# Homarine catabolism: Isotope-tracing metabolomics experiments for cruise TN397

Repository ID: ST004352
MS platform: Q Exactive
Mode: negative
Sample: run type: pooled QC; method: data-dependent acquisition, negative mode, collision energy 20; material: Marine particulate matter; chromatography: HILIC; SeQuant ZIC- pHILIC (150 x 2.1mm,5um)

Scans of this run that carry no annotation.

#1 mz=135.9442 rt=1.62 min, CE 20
{67.029, 2%} / {96.032, 2%} / {109.941, 100%} / {118.040, 2%} / {135.944, 44%}

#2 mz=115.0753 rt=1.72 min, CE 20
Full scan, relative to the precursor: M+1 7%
{73.040, 3%} / {84.111, 2%} / {115.075, 100%}

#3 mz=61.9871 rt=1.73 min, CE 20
{61.987, 100%} / {61.995, 18%}

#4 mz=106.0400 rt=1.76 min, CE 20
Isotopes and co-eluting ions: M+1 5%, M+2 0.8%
{64.018, 15%} / {65.013, 17%} / {79.029, 1%} / {106.040, 100%}

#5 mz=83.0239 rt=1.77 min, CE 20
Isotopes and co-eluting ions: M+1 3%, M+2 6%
{68.000, 2%} / {83.024, 100%}

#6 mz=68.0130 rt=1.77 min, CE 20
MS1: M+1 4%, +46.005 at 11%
{50.002, 82%} / {65.997, 2%} / {68.013, 100%}

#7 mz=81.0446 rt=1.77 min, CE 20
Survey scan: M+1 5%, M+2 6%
{64.018, 7%} / {65.013, 25%} / {76.036, 2%} / {76.041, 2%} / {81.045, 100%}

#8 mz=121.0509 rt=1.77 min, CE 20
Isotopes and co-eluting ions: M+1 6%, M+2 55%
{93.033, 33%} / {97.947, 20%} / {121.051, 100%}

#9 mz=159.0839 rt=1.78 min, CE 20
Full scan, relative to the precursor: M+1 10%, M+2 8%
{59.966, 1%} / {65.013, 2%} / {74.990, 12%} / {78.918, 1%} / {93.000, 9%} / {106.040, 3%} / {113.096, 2%} / {118.040, 2%} / {118.941, 4%} / {131.075, 1%} / {132.056, 4%} / {141.074, 1%} / {142.956, 1%} / {143.053, 1%} / {157.065, 1%} / {159.084, 100%}

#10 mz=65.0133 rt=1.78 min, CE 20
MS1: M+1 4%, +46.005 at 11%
{64.005, 5%} / {65.013, 100%}

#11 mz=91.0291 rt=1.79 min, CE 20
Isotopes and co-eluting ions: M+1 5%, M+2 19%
{50.002, 43%} / {54.007, 1%} / {59.966, 4%} / {64.005, 2%} / {64.018, 5%} / {74.990, 26%} / {80.926, 1%} / {81.892, 1%} / {91.029, 100%}

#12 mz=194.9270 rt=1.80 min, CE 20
{96.959, 100%}

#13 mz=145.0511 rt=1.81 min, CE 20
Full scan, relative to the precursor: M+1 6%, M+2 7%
{77.013, 18%} / {118.040, 100%} / {121.003, 9%} / {121.125, 8%} / {145.051, 55%}

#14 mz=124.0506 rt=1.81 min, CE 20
{82.029, 60%} / {82.040, 100%} / {121.015, 25%} / {124.051, 85%}

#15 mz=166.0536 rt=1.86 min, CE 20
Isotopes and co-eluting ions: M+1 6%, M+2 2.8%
{79.956, 31%} / {80.964, 3%} / {166.054, 100%}

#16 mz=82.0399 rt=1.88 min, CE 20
{60.993, 2%} / {64.018, 3%} / {65.997, 7%} / {66.009, 19%} / {66.954, 3%} / {82.040, 100%}

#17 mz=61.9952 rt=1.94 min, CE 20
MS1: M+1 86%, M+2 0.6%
{61.987, 100%} / {61.995, 17%}

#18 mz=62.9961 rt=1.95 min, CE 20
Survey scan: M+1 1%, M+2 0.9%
{62.996, 100%}

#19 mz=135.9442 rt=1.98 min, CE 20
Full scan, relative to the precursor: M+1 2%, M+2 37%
{109.941, 100%} / {135.944, 55%}

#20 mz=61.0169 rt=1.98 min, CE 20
{60.992, 100%}

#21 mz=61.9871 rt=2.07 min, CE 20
{61.987, 100%} / {61.995, 18%}

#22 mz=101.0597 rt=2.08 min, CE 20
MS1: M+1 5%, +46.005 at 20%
{55.927, 3%} / {59.929, 3%} / {61.895, 3%} / {75.985, 3%} / {86.088, 4%} / {101.060, 100%}

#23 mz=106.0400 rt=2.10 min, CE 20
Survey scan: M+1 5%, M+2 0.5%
{64.018, 14%} / {65.013, 16%} / {79.029, 1%} / {106.040, 100%}

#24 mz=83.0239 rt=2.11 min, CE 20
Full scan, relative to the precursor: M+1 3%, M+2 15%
{52.998, 1%} / {65.013, 1%} / {68.000, 2%} / {83.024, 100%}

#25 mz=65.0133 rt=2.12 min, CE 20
{64.006, 5%} / {65.013, 100%} / {65.041, 1%}

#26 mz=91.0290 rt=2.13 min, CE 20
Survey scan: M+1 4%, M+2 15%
{50.002, 46%} / {59.966, 3%} / {64.018, 6%} / {65.013, 3%} / {74.990, 42%} / {75.961, 2%} / {84.985, 1%} / {91.029, 100%}

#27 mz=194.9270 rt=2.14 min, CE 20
{96.959, 100%}

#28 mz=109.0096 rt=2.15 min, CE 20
{50.002, 6%} / {58.029, 11%} / {64.018, 4%} / {65.013, 4%} / {67.029, 100%} / {68.013, 11%} / {81.045, 2%} / {82.029, 22%} / {89.003, 6%} / {109.010, 27%}

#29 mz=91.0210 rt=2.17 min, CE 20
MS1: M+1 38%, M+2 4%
{50.002, 12%} / {59.966, 10%} / {64.018, 2%} / {74.990, 100%} / {75.961, 4%} / {91.021, 13%}

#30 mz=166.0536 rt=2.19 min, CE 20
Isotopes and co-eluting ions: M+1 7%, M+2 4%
{79.956, 33%} / {80.964, 3%} / {166.054, 100%}

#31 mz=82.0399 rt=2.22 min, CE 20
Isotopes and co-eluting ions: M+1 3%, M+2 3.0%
{64.018, 5%} / {65.997, 10%} / {66.009, 11%} / {82.040, 100%}

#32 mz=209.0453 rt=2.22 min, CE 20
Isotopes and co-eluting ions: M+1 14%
{121.028, 100%} / {209.045, 10%}

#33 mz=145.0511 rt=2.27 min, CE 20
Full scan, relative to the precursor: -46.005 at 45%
{81.033, 9%} / {99.044, 15%} / {99.080, 17%} / {118.040, 100%} / {145.051, 57%}

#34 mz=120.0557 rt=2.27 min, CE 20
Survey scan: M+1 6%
{65.013, 3%} / {71.992, 2%} / {79.029, 4%} / {112.115, 2%} / {120.056, 100%}

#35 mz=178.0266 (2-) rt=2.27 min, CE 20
{50.642, 2%} / {57.474, 2%} / {66.010, 5%} / {67.644, 2%} / {91.018, 2%} / {97.301, 2%} / {98.461, 2%} / {111.454, 2%} / {120.021, 100%} / {136.016, 11%} / {137.023, 4%} / {152.011, 13%} / {181.123, 2%} / {196.053, 5%} / {201.880, 2%} / {203.552, 2%} / {210.467, 3%} / {224.132, 3%} / {227.072, 2%} / {232.814, 2%} / {277.807, 2%} / {284.069, 10%}

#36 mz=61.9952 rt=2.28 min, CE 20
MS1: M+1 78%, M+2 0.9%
{61.987, 100%} / {61.995, 19%}

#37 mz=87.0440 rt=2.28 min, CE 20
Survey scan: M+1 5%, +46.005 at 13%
{55.183, 2%} / {61.630, 1%} / {72.525, 1%} / {78.857, 1%} / {87.044, 100%}

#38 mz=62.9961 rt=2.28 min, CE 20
{60.895, 1%} / {62.996, 100%}

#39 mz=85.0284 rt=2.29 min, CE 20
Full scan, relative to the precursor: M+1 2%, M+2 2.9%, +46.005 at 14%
{53.310, 4%} / {54.595, 4%} / {85.028, 100%}

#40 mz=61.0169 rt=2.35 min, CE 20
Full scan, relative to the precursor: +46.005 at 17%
{60.967, 1%} / {60.992, 100%}
